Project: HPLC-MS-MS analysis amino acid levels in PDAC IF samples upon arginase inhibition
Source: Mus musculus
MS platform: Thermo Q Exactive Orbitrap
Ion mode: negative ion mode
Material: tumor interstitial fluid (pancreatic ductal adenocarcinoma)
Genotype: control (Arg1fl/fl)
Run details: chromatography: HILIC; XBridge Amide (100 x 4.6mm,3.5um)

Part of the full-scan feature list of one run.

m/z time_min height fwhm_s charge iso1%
365.8958 0.11 1.9e4 6 - -
153.8687 0.14 2.7e5 19 - -
155.8658 0.14 1.5e5 19 - -
130.9922 0.14 5.2e4 9 - -
213.8798 0.16 5.5e4 22 - -
154.8689 0.16 2.8e4 20 - -
157.8625 0.16 2.4e4 14 - -
171.9470 0.16 1.8e4 26 - -
177.9031 0.16 1.7e4 19 - -
191.8584 0.16 1.7e4 8 - -
156.8659 0.16 1.7e4 32 - -
105.0192 0.19 4.6e4 9 - -
255.9267 0.19 2.6e4 32 - -
189.8618 0.19 1.9e4 12 - -
74.0249 0.21 2.1e5 11 - -
119.0307 0.21 2.3e4 29 - -
151.8741 0.21 1.6e4 9 - -
150.8896 0.26 1.7e4 54 - -
136.8918 0.29 5.8e5 15 - -
141.0113 0.29 6.2e4 32 - -
105.0192 0.29 5.2e4 8 - -
121.0312 0.29 2.9e4 36 - -
137.8919 0.34 7.0e4 56 - -
89.0476 0.34 2.3e4 11 - -
114.9363 0.37 2.0e5 70 - -
138.8901 0.39 1.9e4 57 - -
112.0517 0.42 5.2e5 8 - -
135.8948 0.42 2.1e5 57 - -
171.8317 0.42 1.6e5 74 - -
105.0192 0.42 5.0e4 9 - -
98.9667 0.42 1.9e4 63 - -
99.9256 0.42 1.6e4 45 - -
116.9725 0.44 5.4e5 15 - -
211.9313 0.44 2.8e4 183 - -
140.9730 0.44 1.8e4 17 - -
61.0203 0.52 3.5e4 5 - -
99.0086 0.52 1.7e4 39 - -
73.0296 0.55 4.8e5 17 - -
105.0191 0.57 4.8e4 6 - -
89.0278 0.57 4.3e4 9 - -
209.9342 0.60 6.7e4 185 - -
162.8425 0.60 2.5e4 60 - -
164.8397 0.62 2.5e4 59 - -
162.8662 0.62 2.2e4 82 - -
134.9001 0.62 1.5e4 34 - -
136.8989 0.62 1.4e4 57 - -
136.8918 0.65 6.3e5 42 - -
169.8341 0.65 3.3e5 82 - -
167.8368 0.65 2.7e5 79 - -
194.9058 0.65 2.0e5 74 - -
132.9002 0.65 9.5e4 54 - -
158.8710 0.65 7.9e4 73 - -
160.9353 0.65 4.0e4 71 - -
173.8289 0.65 3.9e4 80 - -
272.8830 0.65 3.4e4 73 - -
195.9058 0.65 3.3e4 62 - -
174.9341 0.65 2.1e4 42 - -
116.9725 0.68 6.1e5 8 - -
112.0516 0.68 4.9e5 6 - -
160.8684 0.68 6.0e4 73 - -
287.9114 0.68 3.2e4 90 - -
119.0311 0.68 2.4e4 30 - -
140.9981 0.68 1.7e4 17 - -
366.8866 0.68 1.5e4 59 - -
73.0296 0.70 4.7e5 6 - -
89.0481 0.70 1.6e4 11 - -
61.0202 0.73 4.2e4 27 - -
156.9843 0.78 4.0e4 54 - -
114.9206 0.78 1.7e4 16 - -
119.0308 0.80 2.3e4 25 - -
116.9725 0.83 6.3e5 42 - -
288.9089 0.83 7.5e4 178 - -
141.0114 0.83 6.1e4 43 - -
112.0517 0.88 5.1e5 20 - -
69.0095 0.88 3.6e5 56 - -
73.0296 0.91 4.8e5 17 - -
105.0192 0.91 5.4e4 25 - -
123.9021 0.93 4.0e5 73 - -
74.0249 0.93 2.4e5 43 - -
217.0117 0.96 1.6e4 54 - -
114.9207 0.96 1.6e4 26 - -
286.9119 0.99 1.7e5 180 - -
121.0312 1.01 2.9e4 20 - -
74.0249 1.04 2.4e5 19 - -
232.9792 1.07 2.0e4 64 - -
268.7788 1.07 1.6e4 146 - -
119.0308 1.12 2.5e4 33 - -
83.0254 1.17 3.7e5 11 - -
89.0290 1.17 1.6e4 12 - -
112.0517 1.19 4.7e5 11 - -
73.0296 1.22 4.8e5 14 - -
89.0220 1.22 4.8e4 29 - -
156.9842 1.22 3.7e4 23 - -
346.8791 1.27 1.8e4 129 - -
330.9560 1.30 2.2e4 133 - -
217.0117 1.30 1.6e4 12 - -
69.0095 1.32 3.5e5 11 - -
112.0517 1.35 4.8e5 31 - -
114.0561 1.35 4.5e5 6 - -
105.0192 1.35 5.4e4 14 - -
114.9204 1.35 1.8e4 25 - -
156.9844 1.37 4.4e4 51 - -
93.0094 1.37 1.5e4 118 - -
178.8433 1.40 1.4e4 62 - -
73.0296 1.43 4.9e5 28 - -
328.9591 1.43 5.4e4 158 - -
121.0313 1.43 2.9e4 9 - -
79.0304 1.43 1.7e4 169 - -
156.9366 1.43 1.6e4 22 - -
252.9786 1.45 8.4e4 169 - -
105.0192 1.48 5.4e4 8 - -
141.0244 1.48 2.6e4 98 - -
169.8776 1.50 6.7e4 16 - -
319.0080 1.53 2.6e4 133 - -
119.0307 1.53 2.5e4 88 - -
114.9207 1.55 1.7e4 22 - -
156.9383 1.58 1.6e4 60 - -
89.0018 1.61 2.2e4 25 - -
237.9525 1.61 1.6e4 141 - -
141.0113 1.63 6.6e4 76 - -
174.9342 1.63 2.1e4 65 - -
116.9725 1.66 6.3e5 48 - -
135.9711 1.66 4.8e5 194 1 2
105.0192 1.66 5.3e4 20 - -
146.9830 1.66 2.2e4 182 - -
99.0086 1.66 2.0e4 22 - -
69.0095 1.68 3.9e5 26 - -
236.9528 1.68 9.0e4 185 - -
74.0249 1.71 2.5e5 40 - -
156.9977 1.71 6.8e4 166 - -
293.0286 1.71 2.7e4 73 - -
114.0561 1.86 4.8e5 56 - -
250.9816 1.86 2.2e5 169 - -
251.9806 1.86 2.0e4 166 - -
105.0192 1.89 5.2e4 12 - -
140.9973 1.92 1.5e4 68 - -
89.0150 1.94 1.6e4 54 - -
114.9207 1.99 1.5e4 16 - -
112.0517 2.04 4.7e5 11 - -
83.0254 2.07 3.9e5 8 - -
156.9847 2.07 4.6e4 57 - -
89.0479 2.15 2.2e4 23 - -
89.1128 2.15 1.8e4 30 - -
141.1929 2.15 1.7e4 54 - -
140.8406 2.15 1.6e4 20 - -
99.0085 2.15 1.5e4 20 - -
105.0192 2.20 5.0e4 12 - -
156.9846 2.23 4.1e4 79 - -
141.0228 2.28 7.5e4 201 - -
89.0275 2.28 4.4e4 33 - -
140.9724 2.28 3.2e4 17 - -
156.9377 2.28 1.6e4 31 - -
127.9966 2.28 1.5e4 129 - -
105.0192 2.31 4.9e4 9 - -
208.9859 2.31 1.5e4 137 - -
99.0086 2.41 1.9e4 19 - -
73.0296 2.43 4.9e5 33 - -
74.0249 2.43 2.4e5 39 - -
112.0517 2.46 4.6e5 22 - -
169.8776 2.46 6.3e4 68 - -
114.9207 2.49 1.5e4 25 - -
73.0296 2.54 4.6e5 12 - -
105.0192 2.54 5.2e4 9 - -
61.0207 2.54 3.1e4 9 - -
119.0312 2.59 2.4e4 101 - -
190.9705 2.61 1.7e4 121 - -
89.1128 2.61 1.6e4 53 - -
61.0202 2.67 4.2e4 12 - -
112.0517 2.69 4.7e5 42 - -
83.0254 2.69 3.5e5 16 - -
141.0117 2.69 7.2e4 54 - -
364.8898 2.69 2.2e4 75 - -
141.1927 2.69 1.8e4 53 - -
140.8405 2.69 1.6e4 44 - -
99.0086 2.72 1.6e4 33 - -
73.0296 2.74 4.7e5 6 - -
121.0312 2.74 2.6e4 17 - -
114.9207 2.80 1.7e4 19 - -
141.0360 2.85 1.7e4 164 - -
116.9725 2.88 6.6e5 45 - -
169.8776 2.88 6.6e4 12 - -
163.8404 2.88 5.7e4 50 - -
165.8375 2.88 4.7e4 56 - -
141.0245 2.88 3.2e4 79 - -
305.0820 2.90 3.4e4 11 - -
88.0393 2.90 1.9e4 17 - -
212.9284 2.95 2.2e4 70 - -
166.8352 2.98 2.0e4 42 - -
112.0152 2.98 2.0e4 134 - -
73.0296 3.00 4.8e5 17 - -
74.0249 3.00 2.4e5 8 - -
169.8775 3.00 5.5e4 8 - -
119.0308 3.00 2.4e4 20 - -
98.9667 3.00 1.8e4 47 - -
141.0125 3.03 5.7e4 15 - -
162.8426 3.03 4.0e4 44 - -
270.7781 3.03 1.5e4 42 - -
116.9725 3.06 6.1e5 19 - -
83.0254 3.06 3.6e5 12 - -
125.9002 3.06 5.0e4 32 - -
150.8897 3.08 1.5e4 23 - -
194.9059 3.11 2.1e5 53 - -
96.9696 3.11 5.1e4 50 - -
213.0558 3.11 2.3e4 11 - -
114.9341 3.13 3.9e4 64 - -
195.9059 3.13 3.5e4 45 - -
73.0296 3.16 4.8e5 6 - -
118.9269 3.19 2.1e4 17 - -
241.0305 3.21 1.3e5 39 - -
243.0275 3.21 4.2e4 22 - -
277.0071 3.21 3.1e4 20 - -
391.9780 3.21 2.9e4 53 - -
140.9712 3.21 2.8e4 19 - -
156.9374 3.21 1.7e4 40 - -
489.2776 3.24 4.6e5 13 1 24
160.9354 3.24 8.9e4 32 - -
144.9648 3.24 6.5e4 11 - -
169.8777 3.24 5.9e4 26 - -
279.0041 3.24 2.3e4 17 - -
232.1708 3.29 3.5e4 24 - -
298.9431 3.31 1.9e5 11 - -
459.2940 3.31 1.5e5 12 1 29
156.9857 3.31 3.6e4 11 - -
119.0315 3.31 2.1e4 17 - -
158.9391 3.34 4.7e5 208 - -
265.1081 3.34 2.1e5 11 1 14
91.0221 3.34 1.9e5 6 - -
361.2022 3.34 1.1e5 11 1 20
159.9393 3.34 7.2e4 59 - -
395.2641 3.34 4.3e4 8 - -
279.1238 3.34 3.0e4 8 - -
461.2103 3.34 2.0e4 9 - -
186.0772 3.34 1.8e4 43 - -
219.0075 3.34 1.5e4 30 - -
321.2107 3.37 1.6e5 9 1 21
473.2831 3.37 1.1e5 21 1 33
347.1868 3.37 9.7e4 9 1 25
261.1859 3.37 7.5e4 12 - -
316.0176 3.37 4.8e4 9 - -
167.0715 3.37 3.5e4 15 - -
365.2369 3.37 3.5e4 8 - -
235.9736 3.37 3.4e4 20 - -
463.2887 3.37 2.9e4 8 - -
259.1702 3.37 2.3e4 9 - -
217.0117 3.37 2.1e4 122 - -
99.0087 3.37 1.7e4 23 - -
133.0409 3.37 1.4e4 13 - -
314.0782 3.39 6.1e5 21 - -
119.0171 3.39 5.7e5 102 - -
105.9604 3.39 5.5e5 12 - -
265.0750 3.39 5.0e5 59 1 9
166.0405 3.39 4.5e5 16 1 6
315.0751 3.39 4.3e5 22 - -
149.0096 3.39 3.4e5 16 - -
91.0222 3.39 3.2e5 13 - -
307.1949 3.39 1.3e5 11 - -
225.0253 3.39 9.5e4 15 - -
367.2315 3.39 8.7e4 11 1 26
381.2472 3.39 7.6e4 11 - -
351.2213 3.39 6.1e4 9 - -
473.4003 3.39 5.8e4 9 - -
215.0149 3.39 5.3e4 21 - -
156.9844 3.39 4.0e4 16 - -
310.8384 3.39 3.8e4 10 - -
107.9562 3.39 2.7e4 12 - -
151.0063 3.39 2.4e4 9 - -
299.0808 3.39 2.4e4 6 - -
243.0533 3.39 1.8e4 6 - -
339.3272 3.39 1.6e4 16 - -
241.0566 3.42 5.3e5 14 - -
225.0621 3.42 3.3e5 16 - -
337.2056 3.42 2.8e5 10 1 20
381.2319 3.42 1.3e5 13 1 17
353.2158 3.42 1.3e5 12 1 19
224.0276 3.42 1.2e5 32 - -
266.8885 3.42 8.8e4 10 - -
489.3950 3.42 8.4e4 9 1 34
264.8909 3.42 7.0e4 10 - -
323.1898 3.42 6.7e4 15 - -
220.9415 3.42 6.2e4 12 - -
459.3273 3.42 4.8e4 9 - -
150.0092 3.42 3.3e4 14 - -
268.8858 3.42 2.7e4 8 - -
317.1762 3.42 2.6e4 7 - -
300.0685 3.42 2.5e4 7 - -
226.0612 3.42 2.4e4 12 - -
236.9711 3.42 2.3e4 20 - -
227.0590 3.42 2.3e4 12 - -
351.0545 3.42 2.1e4 9 - -
141.0244 3.42 2.0e4 8 - -
134.9000 3.42 2.0e4 23 - -
317.0722 3.42 2.0e4 9 - -
92.0217 3.42 1.5e4 8 - -
279.1635 3.44 2.2e5 18 1 15
417.2111 3.44 1.8e5 16 - -
245.0125 3.44 4.4e4 10 - -
89.0276 3.44 4.0e4 16 - -
165.0481 3.44 3.2e4 12 - -
367.2166 3.44 3.2e4 6 - -
165.0470 3.44 2.3e4 11 - -
114.9207 3.44 1.9e4 14 - -
303.0487 3.44 1.6e4 17 - -
100.9460 3.47 3.2e5 12 - -
335.0598 3.47 1.4e5 13 - -
155.8657 3.47 8.1e4 15 - -
266.9968 3.47 6.9e4 10 - -
363.1252 3.47 4.1e4 9 - -
325.2006 3.47 3.6e4 7 - -
96.9591 3.47 3.0e4 9 - -
135.8948 3.49 3.9e5 38 1 6
229.0176 3.49 2.8e5 13 1 12
132.9002 3.49 1.8e5 40 - -
255.8223 3.49 1.7e5 9 - -
257.8192 3.49 1.5e5 10 - -
153.8687 3.49 1.5e5 10 - -
148.9526 3.49 1.4e5 12 - -
105.9894 3.49 1.2e5 10 - -
425.2586 3.49 6.6e4 12 - -
259.8161 3.49 5.5e4 9 - -
277.0526 3.49 5.3e4 10 - -
437.1769 3.49 3.3e4 7 - -
443.2475 3.51 2.2e5 13 1 29
278.9160 3.51 7.7e4 11 - -
259.0994 3.51 7.2e4 13 - -
125.9002 3.51 4.8e4 10 - -
353.2006 3.54 4.6e5 16 1 19
197.8080 3.54 2.8e5 13 - -
195.8110 3.54 2.2e5 11 - -
397.2269 3.54 2.1e5 14 1 18
199.8051 3.54 1.4e5 13 - -
341.1960 3.54 1.2e5 17 1 24
245.0837 3.54 9.3e4 15 - -
423.1626 3.54 9.1e4 11 - -
299.0266 3.54 7.4e4 7 - -
393.1731 3.54 6.8e4 7 - -
242.1762 3.54 6.4e4 14 - -
407.1870 3.54 5.6e4 6 - -
186.9805 3.54 5.6e4 11 - -
349.0021 3.54 5.5e4 7 - -
176.8434 3.54 3.3e4 15 - -
215.0022 3.56 2.1e5 11 - -
445.3542 3.56 1.9e5 10 - -
315.1368 3.56 1.8e5 14 - -
377.0710 3.56 1.7e5 13 - -
249.1497 3.56 1.7e5 13 - -
263.1286 3.56 1.7e5 13 - -
339.9786 3.56 1.6e5 10 - -
401.3269 3.56 1.6e5 11 - -
457.2259 3.56 1.3e5 10 - -
183.0111 3.56 9.0e4 13 - -
387.0991 3.56 8.6e4 7 - -
409.1473 3.56 8.4e4 9 - -
141.0113 3.56 8.1e4 24 - -
427.1888 3.56 7.3e4 6 - -
213.0227 3.56 6.4e4 7 - -
220.1470 3.56 5.8e4 10 - -
299.0062 3.56 4.8e4 28 - -
164.8397 3.56 3.6e4 15 - -
437.2910 3.59 4.2e5 13 1 37
233.1546 3.59 3.6e5 13 1 12
417.5535 3.59 2.1e5 14 - -
371.0674 3.59 8.6e4 11 - -
421.3105 3.59 8.2e4 10 - -
385.1010 3.59 6.5e4 7 - -
316.0751 3.59 6.2e4 19 - -
113.0550 3.59 4.3e4 11 - -
115.0764 3.59 4.2e4 14 - -
203.0021 3.61 6.6e5 13 1 9
104.3325 3.61 3.5e5 11 - -
204.9813 3.61 3.0e5 18 - -
418.2157 3.61 2.3e5 4 - -
390.0988 3.61 2.1e5 8 - -
366.3473 3.61 1.7e5 7 - -
323.1687 3.61 1.7e5 15 - -
431.3376 3.61 1.3e5 10 - -
221.1548 3.61 8.9e4 14 - -
100.7369 3.61 8.6e4 7 - -
218.9972 3.61 8.4e4 17 - -
104.5834 3.61 8.1e4 10 - -
98.3213 3.61 8.0e4 11 - -
447.3334 3.61 7.7e4 6 - -
399.3136 3.61 7.6e4 7 - -
396.3494 3.61 7.1e4 7 - -
265.1803 3.61 6.1e4 8 - -
119.0502 3.61 5.8e4 8 - -
120.0203 3.61 3.5e4 16 - -
283.1104 3.63 4.6e5 11 - -
261.1345 3.63 4.1e5 11 - -
365.3430 3.63 4.0e5 14 - -
361.1884 3.63 3.7e5 10 - -
379.2624 3.63 2.9e5 11 1 31
157.1234 3.63 2.6e5 20 - -
413.2457 3.63 2.3e5 11 1 37
459.3335 3.63 1.8e5 11 - -
437.2427 3.63 1.8e5 11 - -
301.1660 3.63 1.8e5 13 - -
388.4835 3.63 1.5e5 5 - -
390.2400 3.63 1.5e5 11 - -
373.2954 3.63 1.4e5 17 - -
360.2995 3.63 1.3e5 14 - -
